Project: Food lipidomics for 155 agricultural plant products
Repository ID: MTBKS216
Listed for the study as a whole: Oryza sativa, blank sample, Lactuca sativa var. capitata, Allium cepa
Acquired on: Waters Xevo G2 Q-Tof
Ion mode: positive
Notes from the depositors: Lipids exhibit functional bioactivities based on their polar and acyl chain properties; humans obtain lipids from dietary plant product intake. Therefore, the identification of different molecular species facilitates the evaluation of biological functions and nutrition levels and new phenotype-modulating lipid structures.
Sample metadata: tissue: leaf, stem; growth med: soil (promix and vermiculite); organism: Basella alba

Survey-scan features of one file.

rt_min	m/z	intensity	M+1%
10.36	871.551	8.8e2	-
10.36	1003.928	6.3e2	31
10.36	409.378	5.4e2	-
10.36	710.473	3.6e2	-
10.36	118.084	3.5e2	-
10.36	977.909	3.2e2	-
10.36	170.155	3.1e2	-
10.37	758.565	5.4e2	-
10.37	1048.911	5.1e2	-
10.37	156.142	3.2e2	-
10.37	1003.949	6.8e2	-
10.37	794.770	3.9e2	-
10.38	760.578	6.4e2	-
10.38	142.123	5.2e2	-
10.38	871.578	1.4e3	71
10.38	893.537	1.1e3	-
10.38	536.437	6.0e2	-
10.38	784.584	5.9e2	-
10.38	907.526	4.2e2	-
10.39	1002.918	7.6e2	-
10.39	137.107	3.1e2	-
10.39	908.522	5.9e2	-
10.39	718.540	5.4e2	-
10.39	760.588	4.3e2	-
10.39	450.356	3.4e2	-
10.39	690.498	7.2e2	-
10.39	714.501	5.4e2	-
10.40	151.123	7.0e2	-
10.40	125.103	5.6e2	-
10.40	873.599	5.5e2	-
10.40	695.458	3.7e2	-
10.40	167.033	3.4e2	-
10.40	139.129	3.3e2	-
10.40	147.932	1.2e3	-
10.40	149.025	1.2e3	10
10.41	392.289	7.7e2	-
10.41	137.110	3.9e2	-
10.41	783.566	3.3e2	-
10.42	712.485	5.4e2	-
10.42	893.517	4.1e2	-
10.42	125.110	6.2e2	-
10.43	690.511	8.8e2	36
10.43	907.510	5.7e2	38
10.43	301.214	6.6e2	-
10.43	170.153	4.2e2	-
10.43	158.152	4.1e2	-
10.43	118.091	3.7e2	-
10.43	760.579	3.6e2	44
10.43	693.439	3.4e2	-
10.43	893.536	8.6e2	71
10.44	114.095	5.7e2	-
10.44	1003.930	3.9e2	-
10.44	756.549	3.8e2	-
10.44	149.023	1.0e3	-
10.44	716.519	4.0e2	-
10.44	1001.909	3.9e2	-
10.45	977.712	1.6e3	83
10.45	975.712	1.3e3	65
10.45	872.567	5.8e2	-
10.45	1001.938	3.9e2	-
10.45	716.537	3.4e2	-
10.46	929.850	9.6e2	-
10.46	930.877	6.0e2	-
10.46	891.794	4.7e2	-
10.47	926.869	1.5e3	-
10.47	914.854	8.0e2	-
10.47	912.861	4.4e2	-
10.47	279.159	4.4e2	-
10.48	988.936	8.9e2	-
10.48	155.119	5.5e2	-
10.48	956.859	4.8e2	-
10.48	613.571	4.2e2	-
10.48	427.377	3.9e2	-
10.48	1027.933	3.6e2	-
10.49	977.694	1.5e3	-
10.49	978.721	8.8e2	39
10.49	915.862	7.4e2	-
10.51	914.874	6.7e2	-
10.51	118.084	4.6e2	-
10.52	1028.942	5.6e2	-
10.52	714.512	4.6e2	-
10.52	712.504	3.7e2	-
10.52	922.885	3.3e2	50
10.53	975.730	7.4e2	-
10.53	978.693	5.7e2	-
10.53	893.574	4.5e2	-
10.53	151.122	6.0e2	-
10.53	129.103	5.4e2	-
10.53	199.169	4.8e2	-
10.53	1014.934	4.0e2	-
10.53	1027.922	3.4e2	-
10.54	824.787	5.9e2	-
10.54	409.391	3.7e2	-
10.54	301.219	3.4e2	-
10.54	170.131	1.3e3	-
10.54	987.905	7.5e2	-
10.54	410.388	3.5e2	-
10.56	688.493	1.1e3	38
10.56	871.580	8.3e2	-
10.56	139.122	6.7e2	-
10.56	871.568	1.0e3	-
10.56	671.465	3.5e2	-
10.56	450.355	3.4e2	-
10.56	409.377	8.2e2	19
10.56	183.149	8.0e2	-
10.56	151.119	5.2e2	-
10.56	695.460	3.6e2	-
10.57	948.899	4.1e2	-
10.58	716.517	6.3e2	-
10.58	301.214	4.5e2	-
10.58	987.924	4.3e2	-
10.58	758.564	4.0e2	-
10.58	715.508	3.6e2	-
10.58	974.909	3.5e2	-
10.58	129.101	5.6e2	-
10.58	142.123	4.8e2	-
10.58	872.549	4.4e2	-
10.59	151.123	7.3e2	-
10.59	167.027	3.2e2	-
10.59	986.942	3.6e2	-
10.59	198.158	3.2e2	-
10.60	690.515	7.2e2	-
10.60	172.168	4.7e2	-
10.60	784.598	3.1e2	-
10.60	893.547	9.2e2	-
10.60	714.494	4.9e2	-
10.60	760.587	5.1e2	-
10.61	207.156	3.8e2	-
10.61	756.551	4.0e2	-
10.62	871.579	1.2e3	-
10.62	1012.920	7.2e2	-
10.62	758.569	4.7e2	-
10.62	688.513	4.6e2	-
10.62	894.550	6.5e2	-
10.62	1013.942	6.0e2	-
10.62	338.348	3.5e2	-
10.62	692.517	3.4e2	-
10.63	1054.956	5.1e2	-
10.63	409.377	4.6e2	-
10.63	156.139	4.0e2	-
10.63	786.596	3.5e2	-
10.63	689.498	3.5e2	-
10.63	167.035	3.3e2	-
10.63	987.911	3.1e2	-
10.63	129.104	7.2e2	-
10.63	450.360	4.5e2	-
10.63	137.107	3.4e2	-
10.63	149.024	1.0e3	-
10.63	1014.970	3.2e2	-
10.64	966.903	1.0e3	-
10.64	1012.930	8.2e2	-
10.64	128.103	7.5e2	-
10.64	142.120	5.4e2	-
10.64	712.500	5.3e2	-
10.64	691.482	5.2e2	-
10.65	171.143	5.4e2	-
10.65	1008.946	4.0e2	-
10.65	967.915	1.2e3	-
10.65	155.106	5.7e2	-
10.66	673.478	4.7e2	-
10.67	968.906	6.7e2	-
10.67	279.155	4.7e2	-
10.67	170.127	1.2e3	-
10.67	714.510	6.8e2	-
10.67	413.268	4.6e2	-
10.67	279.163	4.1e2	-
10.67	199.174	3.4e2	-
10.68	114.090	9.9e2	-
10.68	139.123	6.2e2	-
10.68	207.163	3.3e2	-
10.68	301.212	3.8e2	-
10.69	690.502	1.0e3	-
10.69	188.957	9.1e2	-
10.69	689.492	5.4e2	-
10.69	151.122	5.2e2	-
10.69	893.550	4.8e2	-
10.69	967.900	7.9e2	-
10.69	183.150	7.5e2	-
10.69	118.084	3.7e2	-
10.70	872.566	5.8e2	55
10.70	872.593	6.3e2	45
10.71	155.118	7.7e2	-
10.71	149.021	6.9e2	-
10.71	784.599	5.7e2	-
10.71	392.289	4.8e2	-
10.71	137.101	4.3e2	-
10.71	759.568	3.4e2	-
10.71	114.088	7.3e2	-
10.72	871.552	6.1e2	-
10.72	758.564	3.5e2	-
10.72	1001.929	3.5e2	-
10.73	688.503	7.7e2	-
10.73	937.926	3.9e2	-
10.73	1027.006	3.7e2	-
10.73	719.447	6.0e2	-
10.73	938.882	4.0e2	-
10.74	183.147	1.1e3	-
10.74	714.512	5.5e2	-
10.74	936.903	4.9e2	-
10.74	199.169	4.6e2	-
